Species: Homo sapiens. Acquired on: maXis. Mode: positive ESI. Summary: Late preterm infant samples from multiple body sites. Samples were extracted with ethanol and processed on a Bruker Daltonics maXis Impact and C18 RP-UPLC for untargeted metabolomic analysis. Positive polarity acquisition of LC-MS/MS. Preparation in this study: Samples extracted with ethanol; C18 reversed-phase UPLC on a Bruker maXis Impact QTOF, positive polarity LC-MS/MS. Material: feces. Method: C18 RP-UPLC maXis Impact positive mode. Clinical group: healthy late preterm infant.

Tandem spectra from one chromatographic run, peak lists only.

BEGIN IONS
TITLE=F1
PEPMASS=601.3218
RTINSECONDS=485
177.0309 25
179.0708 113
259.0391 133
260.0413 17
315.1019 329
316.1062 46
371.1275 15
427.1944 16
443.1908 36
445.2038 20
471.1837 96
472.1854 17
489.1976 13
499.2505 95
500.2549 28
501.2668 43
527.2468 152
528.2514 38
545.2577 163
546.2623 44
599.4521 17
601.3217 999
END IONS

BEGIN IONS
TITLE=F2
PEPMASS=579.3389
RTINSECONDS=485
152.9972 65
162.9823 81
180.9929 506
191.0139 38
199.0035 106
216.9938 82
219.0096 88
235.0042 352
236.0078 31
237.0558 84
244.9891 198
262.9997 999
264.0031 98
275.0716 27
281.0104 41
291.0678 50
293.1211 31
319.0641 137
337.0746 33
375.1274 48
393.1383 59
449.2015 68
END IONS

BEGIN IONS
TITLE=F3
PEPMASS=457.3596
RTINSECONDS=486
97.1053 30
121.1041 36
123.1192 30
127.0410 77
133.1039 50
135.1199 49
157.1008 30
163.1537 35
171.0328 83
199.0258 312
217.0386 108
340.2818 30
341.2908 28
418.3547 29
423.3376 80
437.3465 70
438.3571 30
441.3464 88
442.3535 31
455.3591 45
457.3592 999
END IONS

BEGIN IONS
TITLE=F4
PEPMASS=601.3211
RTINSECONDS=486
159.0224 16
177.0319 29
179.0708 134
213.0325 16
259.0386 166
315.1018 415
316.1042 54
371.1283 17
427.1921 16
443.1872 37
445.2025 17
471.1829 108
472.1875 24
499.2521 109
500.2542 33
501.2670 46
527.2457 159
528.2480 43
545.2575 174
546.2618 45
599.4580 17
601.3210 999
END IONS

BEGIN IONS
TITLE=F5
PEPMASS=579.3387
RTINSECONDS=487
152.9969 86
162.9822 82
180.9930 492
191.0129 35
199.0032 112
207.0086 27
216.9934 80
219.0085 86
235.0037 396
236.0078 28
237.0555 86
244.9886 179
262.9994 999
264.0021 88
281.0103 40
291.0686 43
293.1203 34
319.0625 148
337.0739 34
375.1265 50
393.1381 57
449.2013 66
END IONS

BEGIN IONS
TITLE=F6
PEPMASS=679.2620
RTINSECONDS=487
101.0717 35
262.9988 32
337.0677 22
337.1102 509
338.1139 110
365.1415 999
366.1439 208
367.1475 27
581.2444 24
582.2570 25
637.3088 29
677.4356 39
677.4780 29
END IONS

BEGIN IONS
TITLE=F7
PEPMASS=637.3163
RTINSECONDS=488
147.1204 96
239.0495 38
325.2068 41
337.0291 257
338.0346 27
393.0933 315
394.0930 53
449.1594 22
469.1297 39
525.1870 282
526.1894 86
527.1914 25
581.1660 27
581.2527 999
582.2550 283
583.2561 55
637.3152 426
END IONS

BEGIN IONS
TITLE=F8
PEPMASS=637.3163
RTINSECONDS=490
147.1193 83
239.0509 42
295.1146 27
337.0289 296
338.0315 38
393.0928 367
394.0950 70
469.1245 57
525.1879 305
526.1932 89
581.2525 999
582.2550 311
583.2587 57
637.3162 368
END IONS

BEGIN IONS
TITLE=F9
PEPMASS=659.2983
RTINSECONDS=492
496.4457 59
656.4459 83
657.3773 56
657.4673 351
659.2988 999
END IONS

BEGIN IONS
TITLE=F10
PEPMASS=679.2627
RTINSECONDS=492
337.0281 21
337.1105 503
338.1132 105
365.1417 999
366.1436 230
367.1476 21
393.0948 33
525.1859 25
581.2515 136
582.2499 45
637.3152 94
638.3222 34
676.4780 29
END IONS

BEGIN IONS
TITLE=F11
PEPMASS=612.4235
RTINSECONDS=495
99.0094 40
106.0671 21
117.0916 36
175.1369 23
180.9867 26
195.1036 19
233.1775 22
265.1241 22
269.1396 52
283.2656 73
297.0058 19
315.1009 40
317.1779 41
331.2111 19
389.1789 23
389.2581 23
505.3413 28
561.2442 30
609.3512 205
609.4129 52
610.3526 127
612.4230 999
END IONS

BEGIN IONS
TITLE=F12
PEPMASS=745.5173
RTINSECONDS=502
184.0763 72
309.2819 31
310.2837 27
311.2877 21
337.1079 14
430.2945 10
577.5320 12
742.4915 9
742.5264 11
743.4575 17
745.5190 999
END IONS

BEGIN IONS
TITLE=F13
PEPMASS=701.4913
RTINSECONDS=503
89.0610 10
184.0764 123
309.2796 16
310.2867 25
311.2913 9
365.1434 13
542.4503 8
698.4288 7
699.4336 9
699.4937 13
701.4926 999
END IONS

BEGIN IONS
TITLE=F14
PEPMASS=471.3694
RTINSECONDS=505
81.0720 20
95.0877 24
107.0890 32
109.1022 29
121.1014 31
133.1016 37
189.1664 22
469.3400 42
469.3741 110
471.3714 999
END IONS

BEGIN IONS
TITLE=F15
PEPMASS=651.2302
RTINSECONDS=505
309.2835 216
310.2868 40
337.1094 999
338.1127 210
339.1172 26
END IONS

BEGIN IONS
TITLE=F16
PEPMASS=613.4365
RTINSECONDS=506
151.1122 6
309.2787 6
310.2831 15
311.2864 6
317.1767 36
610.3516 28
611.4150 146
611.9213 63
613.4371 999
END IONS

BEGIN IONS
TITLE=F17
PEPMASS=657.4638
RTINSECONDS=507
155.0737 22
309.2809 37
310.2896 23
311.2896 32
338.1095 26
339.1158 18
340.1192 20
654.4666 32
655.4478 33
657.4639 999
END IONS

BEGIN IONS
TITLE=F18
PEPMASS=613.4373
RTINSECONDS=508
317.1759 84
318.1825 32
610.3506 81
610.9177 18
611.4152 181
611.9156 73
613.4361 999
END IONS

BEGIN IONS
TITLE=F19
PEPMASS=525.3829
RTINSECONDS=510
142.9426 22
211.0970 44
267.1201 23
313.2745 31
341.3053 23
522.5926 30
523.3690 397
523.6128 30
525.3834 999
END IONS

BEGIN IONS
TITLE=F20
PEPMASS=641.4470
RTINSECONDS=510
117.0924 31
121.1039 13
157.1052 21
175.1357 28
186.1272 13
283.2661 21
297.2823 21
305.1650 23
313.2062 11
313.2738 11
325.2072 29
331.2067 17
337.1141 28
389.2574 32
415.2461 13
447.2997 29
455.3413 12
505.3407 18
638.4286 36
638.9497 13
639.4328 24
641.4445 999
END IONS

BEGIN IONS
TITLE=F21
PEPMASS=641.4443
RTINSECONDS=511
99.0820 14
117.0916 17
157.1044 14
175.1361 19
233.1780 14
255.1609 14
283.2662 16
303.1432 13
305.1606 17
325.2071 33
331.2152 13
337.1093 27
389.2588 15
447.2925 22
505.3377 13
563.3849 14
621.4238 21
638.4453 26
638.9323 20
639.3961 17
639.4684 20
641.4446 999
END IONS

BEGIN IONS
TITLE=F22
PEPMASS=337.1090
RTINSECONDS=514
335.1857 46
335.2303 39
335.3478 178
337.1103 999
END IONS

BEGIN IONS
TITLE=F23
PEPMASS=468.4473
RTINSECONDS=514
85.1039 36
102.0934 102
105.0767 37
123.1184 67
135.1174 36
137.1339 37
149.1308 34
311.2982 495
312.3030 128
328.3223 177
368.3572 999
369.3600 279
370.3703 58
412.3840 53
465.3389 185
466.3405 156
466.5389 217
468.4492 656
END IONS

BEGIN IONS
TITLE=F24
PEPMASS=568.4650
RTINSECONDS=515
102.0929 63
123.1188 173
165.0933 33
311.2986 213
312.3016 63
328.3212 21
368.3579 999
369.3604 264
370.3643 54
394.3721 61
568.4642 312
END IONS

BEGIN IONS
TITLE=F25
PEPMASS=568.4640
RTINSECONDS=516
81.0711 27
102.0922 72
123.1182 192
311.2984 250
312.3030 58
368.3577 999
369.3596 285
370.3654 26
394.3757 71
568.4648 293
END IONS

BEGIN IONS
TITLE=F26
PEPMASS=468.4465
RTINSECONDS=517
102.0940 123
123.1176 86
145.1049 43
147.1184 44
311.2995 613
312.3032 62
328.3263 116
368.3579 999
369.3616 365
370.3592 55
395.3818 61
413.3833 65
423.3305 52
465.3422 109
466.3491 51
466.5396 291
468.4461 804
END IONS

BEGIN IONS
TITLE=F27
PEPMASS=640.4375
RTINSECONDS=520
133.0875 56
321.2453 44
325.2020 120
337.1088 89
353.1966 45
637.4373 50
637.5101 124
638.4236 49
638.5057 53
640.4354 999
END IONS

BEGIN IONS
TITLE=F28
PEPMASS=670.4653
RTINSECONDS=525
99.0818 12
117.0939 25
137.1001 9
157.1029 13
175.1359 19
186.1291 12
233.1795 10
282.2883 9
291.2234 9
313.1985 9
365.1343 10
389.2578 23
390.2645 7
447.2986 28
505.3387 24
506.3412 11
563.3842 25
621.4287 17
667.4498 24
667.5215 18
668.5098 18
670.4659 999
END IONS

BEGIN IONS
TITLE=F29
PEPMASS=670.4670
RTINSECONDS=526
117.0929 15
157.1051 14
175.1342 11
186.1280 11
233.1783 17
313.2007 20
331.2203 12
371.2412 11
389.2561 30
407.2096 28
408.2111 10
447.2988 30
448.3012 10
505.3407 21
563.3848 17
564.3945 11
617.3106 12
621.4279 12
667.4362 14
667.5220 18
668.5314 10
670.4654 999
END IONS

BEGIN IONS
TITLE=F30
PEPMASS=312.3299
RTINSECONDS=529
88.0776 131
89.0823 16
105.0348 129
149.0319 13
149.0622 318
150.0631 17
310.3156 24
312.3296 999
END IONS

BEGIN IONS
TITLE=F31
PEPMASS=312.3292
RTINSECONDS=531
88.0774 90
105.0352 318
116.9754 58
135.0812 73
135.1191 34
139.9886 39
149.0613 899
150.0651 55
312.3301 999
END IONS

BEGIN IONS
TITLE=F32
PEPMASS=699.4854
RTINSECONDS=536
117.0926 32
157.1056 20
175.1348 32
184.0760 17
186.1275 18
233.1771 16
311.2962 20
313.2039 17
331.2140 13
349.1844 14
371.2443 14
389.2544 25
447.2960 29
448.3008 13
505.3383 25
563.3862 19
564.3812 12
621.4249 14
679.4738 15
697.4858 23
697.9716 12
699.4854 999
END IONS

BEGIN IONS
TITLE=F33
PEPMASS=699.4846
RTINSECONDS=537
99.0819 13
117.0918 44
157.1049 16
175.1370 38
184.0755 15
186.1277 17
233.1796 10
255.1571 10
313.2009 15
331.2112 14
371.2471 12
389.2520 30
447.2972 37
505.3394 34
563.3779 20
621.4297 10
622.4299 12
679.4651 17
696.4839 14
697.4576 13
697.5114 13
699.4854 999
END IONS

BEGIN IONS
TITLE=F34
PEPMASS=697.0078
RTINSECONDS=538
99.0806 171
115.0762 192
117.0927 999
157.1059 235
157.1259 234
175.1357 494
186.1275 424
215.1446 146
233.1758 481
291.2168 179
313.2017 159
331.2144 335
389.2530 524
447.2971 651
505.3357 490
563.3843 365
621.4276 253
679.4720 336
680.4717 147
693.4643 399
694.4564 245
695.4706 540
END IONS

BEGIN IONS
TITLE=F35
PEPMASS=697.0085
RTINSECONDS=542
115.0769 767
117.0923 561
133.0887 435
157.1031 445
157.1230 343
175.1351 999
186.1299 351
233.1770 433
371.2491 249
389.2526 648
447.2976 535
505.3480 527
509.3968 312
538.5229 300
563.3856 428
621.4203 624
679.4702 377
693.4655 977
693.5251 256
694.4124 254
694.4642 397
695.4606 559
END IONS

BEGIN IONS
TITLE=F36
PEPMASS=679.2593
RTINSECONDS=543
108.0870 30
115.0770 30
117.0912 56
175.1362 23
233.1758 22
337.0673 23
337.1072 483
338.1104 92
365.1399 999
366.1428 215
367.1425 20
677.3958 31
677.4592 101
END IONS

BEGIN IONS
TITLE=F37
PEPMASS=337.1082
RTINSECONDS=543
298.3136 126
335.1852 56
337.1076 999
END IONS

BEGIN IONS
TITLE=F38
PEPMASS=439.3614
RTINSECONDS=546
95.0834 44
123.1179 51
191.1802 51
205.1558 55
233.1527 46
287.2418 75
439.3600 999
END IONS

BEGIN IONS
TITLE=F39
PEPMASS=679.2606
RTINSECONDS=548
87.0478 20
117.0938 23
184.0744 63
337.1081 473
338.1115 68
365.1391 999
366.1428 184
367.1465 32
677.4559 41
END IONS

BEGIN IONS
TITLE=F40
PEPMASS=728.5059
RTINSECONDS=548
117.0922 33
157.1056 21
157.1235 20
175.1348 46
184.0754 172
186.1251 30
233.1759 14
313.1970 17
389.2526 30
447.2939 33
448.3013 21
505.3400 32
563.3806 33
621.4255 28
622.4348 11
679.4676 19
724.9754 53
725.4044 11
725.4757 68
725.9755 12
726.4759 13
728.5062 999
END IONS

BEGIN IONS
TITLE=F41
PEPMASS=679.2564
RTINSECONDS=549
87.0459 28
184.0751 175
337.1077 479
338.1113 105
365.1398 999
366.1433 245
367.1431 27
676.4554 29
677.4589 32
END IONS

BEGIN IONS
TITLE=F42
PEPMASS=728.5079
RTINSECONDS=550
117.0926 48
157.1064 21
175.1343 23
184.0748 109
186.1278 17
215.1450 11
233.1762 12
313.2030 22
331.2110 17
371.2421 11
389.2523 39
447.2981 39
505.3398 44
506.3462 10
563.3793 26
564.3835 10
621.4260 18
679.4666 24
724.9765 34
725.4807 26
725.9825 10
728.5068 999
END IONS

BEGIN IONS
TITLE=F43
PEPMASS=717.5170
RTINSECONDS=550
87.0462 112
99.0821 151
115.0756 172
117.0919 830
157.1227 196
175.1344 551
184.0753 999
186.1266 131
233.1789 302
255.1645 134
313.2026 170
331.2110 209
389.2542 469
447.2971 550
448.2962 156
505.3406 432
506.3456 194
563.3837 442
621.4208 400
679.4661 205
680.4721 111
715.5409 118
END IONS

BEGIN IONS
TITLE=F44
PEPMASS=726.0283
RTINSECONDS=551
117.0927 885
157.1042 305
157.1245 292
175.1341 790
184.0759 440
186.1252 292
215.1442 185
233.1786 425
313.2020 357
331.2127 227
389.2559 571
447.2975 780
448.3018 189
505.3371 577
506.3408 234
563.3823 500
564.3928 187
621.4273 427
679.4643 298
723.3995 662
724.4154 262
724.4753 999
END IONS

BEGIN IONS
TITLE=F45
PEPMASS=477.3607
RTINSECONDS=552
475.3982 20
477.3608 999
END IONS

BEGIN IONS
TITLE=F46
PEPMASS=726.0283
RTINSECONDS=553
115.0767 254
117.0927 999
157.1056 448
175.1337 784
184.0732 294
186.1264 350
215.1475 252
233.1773 382
313.2014 320
331.2116 348
389.2548 735
447.2980 892
448.2993 254
505.3368 683
506.3451 223
563.3836 632
621.4265 500
622.4336 227
679.4672 343
723.3970 867
724.4080 461
724.4738 530
END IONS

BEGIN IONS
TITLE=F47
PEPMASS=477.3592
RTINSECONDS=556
249.0691 123
250.0737 63
305.1302 162
306.1373 248
307.1449 56
337.1054 57
361.1622 43
361.1959 326
362.1992 765
363.2048 121
418.2620 137
419.2633 67
477.3591 999
END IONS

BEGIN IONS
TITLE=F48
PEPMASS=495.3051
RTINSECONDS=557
109.1034 27
184.0753 57
492.3783 26
493.3950 21
495.3051 999
END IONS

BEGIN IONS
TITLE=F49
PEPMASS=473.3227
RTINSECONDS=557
106.0510 57
249.0706 176
305.1324 408
306.1394 77
361.1965 999
362.1976 210
417.2597 195
418.2624 63
471.3740 34
473.3277 54
END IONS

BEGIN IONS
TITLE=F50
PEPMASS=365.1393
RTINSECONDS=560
163.0796 35
243.1041 140
363.3769 56
365.1387 999
END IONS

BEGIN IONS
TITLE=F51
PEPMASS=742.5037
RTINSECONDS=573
87.0452 48
115.0761 40
117.0933 20
184.0748 82
200.1236 32
229.1456 32
260.2391 83
261.2458 21
278.2400 19
417.2531 35
447.2997 36
505.3351 21
560.5090 21
561.5249 26
563.3762 33
680.4813 20
737.5075 24
738.5336 21
739.5162 21
739.5853 64
740.5721 151
742.5018 999
END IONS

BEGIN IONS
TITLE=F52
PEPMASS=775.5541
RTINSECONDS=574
99.0819 238
115.0760 275
117.0930 999
157.1041 260
157.1239 230
175.1345 574
184.0743 453
186.1258 459
233.1767 450
313.2012 181
331.2137 327
371.2415 191
389.2532 583
447.2963 641
448.3027 219
505.3409 522
563.3815 477
564.3821 238
621.4226 562
622.4254 218
679.4645 376
737.5079 250
END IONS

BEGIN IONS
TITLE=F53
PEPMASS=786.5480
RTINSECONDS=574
117.0922 37
157.1046 29
157.1243 17
175.1339 28
184.0751 182
186.1269 25
233.1784 17
260.2400 15
313.1981 15
331.2124 12
389.2553 40
447.2961 48
448.3013 15
505.3393 61
563.3795 42
564.3852 16
621.4221 40
622.4224 16
679.4623 40
737.5043 20
738.5120 20
786.5481 999
END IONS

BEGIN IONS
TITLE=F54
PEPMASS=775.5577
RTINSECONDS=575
108.0872 225
115.0761 320
117.0920 999
157.1069 235
157.1235 370
175.1344 690
184.0758 185
186.1263 227
233.1783 400
313.2021 262
389.2524 636
390.2570 203
447.2965 784
448.3006 211
505.3382 523
563.3776 561
564.3875 197
621.4196 485
622.4306 186
679.4641 364
680.4695 178
737.5077 285
END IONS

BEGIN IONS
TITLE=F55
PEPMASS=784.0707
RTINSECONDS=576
99.0821 294
115.0764 299
117.0922 999
157.1053 386
157.1226 431
175.1346 782
184.0740 929
186.1257 580
215.1461 251
233.1776 520
291.2206 229
331.2124 285
389.2531 701
447.2952 940
505.3385 827
506.3430 249
563.3785 737
564.3844 268
621.4255 564
679.4647 571
737.5036 504
738.5135 237
END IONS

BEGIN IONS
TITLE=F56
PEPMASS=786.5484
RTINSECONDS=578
115.0773 14
117.0920 38
157.1040 25
157.1225 14
175.1345 28
184.0747 80
186.1258 28
233.1758 16
313.2006 12
331.2136 20
389.2544 41
447.2965 51
448.2975 12
505.3398 46
563.3798 50
564.3821 14
621.4240 47
622.4263 14
679.4674 35
737.5079 25
738.5082 13
786.5468 999
END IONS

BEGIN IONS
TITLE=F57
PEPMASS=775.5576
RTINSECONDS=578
99.0816 317
115.0771 625
117.0922 999
157.1055 338
157.1232 408
175.1347 948
184.0757 279
186.1258 413
233.1769 495
313.1994 269
331.2115 365
389.2541 942
447.2958 941
448.3002 253
505.3382 740
506.3422 256
561.3631 239
563.3808 729
564.3832 256
621.4242 852
679.4650 528
737.5118 395
END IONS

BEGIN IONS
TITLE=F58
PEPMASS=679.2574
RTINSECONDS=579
184.0752 36
337.1075 518
338.1122 82
365.1376 999
366.1418 202
367.1450 28
677.4885 30
END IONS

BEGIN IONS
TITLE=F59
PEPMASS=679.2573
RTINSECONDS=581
184.0757 38
337.1078 558
338.1112 90
365.1393 999
366.1424 217
367.1436 52
676.4929 23
677.5189 21
END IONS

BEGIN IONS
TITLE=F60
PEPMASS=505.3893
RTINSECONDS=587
262.2538 66
324.3299 25
503.3392 42
503.4070 30
505.3900 999
END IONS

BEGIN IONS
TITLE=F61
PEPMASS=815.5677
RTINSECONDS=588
115.0761 14
117.0916 45
157.1049 20
157.1237 15
175.1351 32
186.1262 23
215.1477 20
233.1765 19
313.1990 15
389.2541 50
447.2953 59
448.3000 19
505.3376 50
506.3425 15
563.3809 52
564.3796 20
621.4233 56
679.4658 48
737.5099 28
738.5116 14
795.5510 21
815.5693 999
END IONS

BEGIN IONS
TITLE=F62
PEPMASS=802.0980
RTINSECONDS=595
87.0460 67
99.0834 106
115.0766 161
117.0918 302
157.1215 156
175.1340 184
186.1263 93
233.1751 124
331.2094 76
389.2555 173
447.2963 221
505.3392 172
561.3645 77
563.3802 144
564.3823 67
621.4229 173
679.4622 209
737.5051 162
738.5147 71
795.5516 118
796.5518 62
800.5451 999
END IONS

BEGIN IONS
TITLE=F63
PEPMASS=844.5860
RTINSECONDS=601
115.0760 20
117.0912 51
157.1068 31
157.1223 34
175.1339 61
186.1258 44
215.1464 33
233.1761 27
371.2422 23
389.2524 52
447.2975 77
505.3370 57
563.3777 60
564.3843 21
621.4221 62
622.4220 20
679.4659 57
680.4684 22
737.5018 40
738.5170 24
795.5430 26
844.5876 999
END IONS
